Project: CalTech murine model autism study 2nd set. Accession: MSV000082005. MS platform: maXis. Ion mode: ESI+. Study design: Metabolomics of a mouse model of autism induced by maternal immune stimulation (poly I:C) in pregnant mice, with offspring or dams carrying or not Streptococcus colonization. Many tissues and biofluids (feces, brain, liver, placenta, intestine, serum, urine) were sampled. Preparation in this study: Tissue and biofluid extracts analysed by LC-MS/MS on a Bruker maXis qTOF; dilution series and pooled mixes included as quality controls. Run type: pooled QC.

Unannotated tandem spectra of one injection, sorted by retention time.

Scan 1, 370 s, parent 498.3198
BEGIN PEAKS
498.319, 100
480.309, 31
475.009, 8
462.292, 12
446.689, 8
439.206, 7
438.195, 20
437.189, 76
419.256, 22
400.938, 8
397.919, 7
377.056, 7
370.868, 9
368.031, 6
367.119, 13
357.290, 30
355.287, 8
345.808, 7
341.291, 14
340.293, 10
339.293, 44
339.261, 8
339.217, 9
308.300, 14
292.983, 7
289.081, 7
288.892, 7
265.987, 9
265.256, 17
216.062, 11
207.084, 9
185.049, 8
185.011, 7
140.067, 8
124.017, 8
113.027, 11
END PEAKS

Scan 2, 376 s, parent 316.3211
BEGIN PEAKS
316.323, 100
300.281, 3
298.247, 3
297.147, 2
295.147, 3
294.984, 2
292.955, 1
281.105, 6
278.877, 3
278.186, 3
277.044, 3
274.024, 2
270.992, 3
265.166, 3
259.975, 3
259.091, 3
257.083, 3
252.090, 4
228.991, 5
224.956, 3
213.188, 4
213.119, 2
183.017, 4
151.069, 3
150.065, 4
149.057, 11
149.038, 2
131.010, 2
128.082, 3
106.085, 6
END PEAKS

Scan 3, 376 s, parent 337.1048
BEGIN PEAKS
337.106, 100
333.896, 6
318.705, 10
312.098, 5
309.064, 5
306.952, 5
305.952, 6
299.077, 4
290.121, 10
272.980, 10
269.089, 4
256.000, 6
228.993, 7
208.036, 11
199.137, 5
192.106, 8
172.946, 7
121.099, 5
110.030, 5
END PEAKS

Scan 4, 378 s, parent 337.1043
BEGIN PEAKS
337.105, 100
335.220, 25
333.018, 10
330.216, 13
315.147, 10
313.198, 7
312.911, 12
311.967, 14
308.976, 7
307.077, 8
295.699, 8
295.010, 11
293.299, 14
279.028, 18
278.979, 11
269.067, 10
267.140, 10
266.963, 9
238.029, 12
233.054, 13
206.892, 9
203.097, 12
195.115, 11
194.194, 12
186.116, 12
179.146, 9
138.084, 15
122.060, 17
103.074, 10
103.063, 10
END PEAKS

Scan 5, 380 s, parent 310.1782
BEGIN PEAKS
310.180, 100
308.244, 5
293.169, 4
274.122, 7
271.947, 2
269.985, 6
262.003, 6
251.014, 6
250.224, 6
233.178, 4
223.013, 7
214.873, 6
202.059, 4
191.022, 12
175.046, 5
117.997, 4
81.070, 6
END PEAKS

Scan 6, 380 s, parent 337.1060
BEGIN PEAKS
337.102, 100
335.220, 6
331.217, 6
330.923, 3
327.122, 9
321.215, 5
318.974, 9
318.052, 8
311.981, 7
299.099, 4
295.956, 5
294.251, 3
293.304, 6
275.079, 7
266.896, 10
262.909, 6
239.174, 5
233.938, 8
224.108, 3
221.080, 5
218.968, 6
189.880, 4
169.986, 8
141.056, 5
133.069, 9
126.130, 5
END PEAKS

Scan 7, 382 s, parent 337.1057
BEGIN PEAKS
337.104, 100
335.221, 11
327.113, 11
320.070, 5
318.860, 5
315.129, 6
312.910, 5
301.858, 8
298.249, 6
293.978, 11
290.937, 5
285.353, 5
282.164, 9
263.135, 5
258.946, 5
251.144, 8
242.994, 6
241.108, 10
229.001, 13
223.185, 7
221.015, 7
215.890, 11
214.097, 6
204.993, 4
196.930, 6
195.018, 7
189.125, 6
168.858, 4
133.064, 11
132.013, 6
127.021, 9
107.068, 8
END PEAKS

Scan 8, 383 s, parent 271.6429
BEGIN PEAKS
267.004, 41
258.039, 44
255.160, 41
254.995, 33
254.213, 37
252.167, 26
247.977, 39
246.988, 39
244.028, 31
240.111, 41
229.233, 39
218.159, 39
194.963, 52
184.070, 30
173.008, 35
164.082, 63
135.002, 52
131.007, 100
86.097, 43
85.100, 52
END PEAKS

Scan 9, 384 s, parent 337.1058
BEGIN PEAKS
337.108, 100
335.226, 13
335.184, 7
331.220, 8
316.982, 5
316.101, 9
312.808, 6
306.942, 5
304.182, 5
303.231, 3
298.874, 3
277.158, 4
263.163, 5
261.951, 7
260.193, 4
237.027, 7
228.980, 5
223.083, 5
197.989, 7
174.877, 7
171.116, 5
148.997, 3
END PEAKS

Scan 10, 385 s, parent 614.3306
BEGIN PEAKS
614.328, 100
596.382, 6
596.331, 8
595.650, 6
578.313, 26
560.281, 8
548.031, 7
531.296, 16
530.287, 58
530.099, 7
513.286, 15
513.191, 7
512.286, 23
490.219, 7
480.987, 7
448.958, 6
372.798, 7
312.268, 12
311.256, 92
311.205, 6
302.991, 5
280.271, 7
206.103, 24
201.129, 8
200.166, 9
188.132, 7
188.094, 58
177.099, 5
173.130, 7
170.082, 10
159.111, 5
154.993, 7
153.076, 6
140.072, 23
128.069, 6
122.062, 9
END PEAKS

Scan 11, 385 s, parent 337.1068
BEGIN PEAKS
337.104, 100
335.222, 9
331.904, 9
329.162, 7
322.270, 14
319.222, 8
319.129, 7
315.183, 9
314.814, 6
313.346, 5
313.203, 8
310.970, 9
306.116, 11
296.987, 11
294.957, 10
288.074, 9
282.903, 9
279.142, 14
273.126, 9
266.819, 8
261.179, 9
243.199, 8
240.964, 7
234.067, 11
231.137, 7
212.984, 14
212.156, 9
210.969, 9
209.188, 7
170.992, 7
91.052, 9
END PEAKS

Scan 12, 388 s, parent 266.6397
BEGIN PEAKS
247.105, 25
246.986, 15
245.088, 27
243.000, 36
242.108, 22
241.977, 26
241.102, 65
240.141, 20
240.098, 100
236.084, 40
229.040, 36
222.075, 25
220.866, 20
216.982, 24
210.962, 21
204.186, 20
203.022, 22
198.971, 15
195.975, 21
195.106, 17
184.073, 37
181.054, 15
181.020, 30
180.956, 23
177.130, 16
169.051, 56
150.057, 24
132.966, 17
124.998, 26
116.992, 29
104.106, 25
86.099, 30
END PEAKS
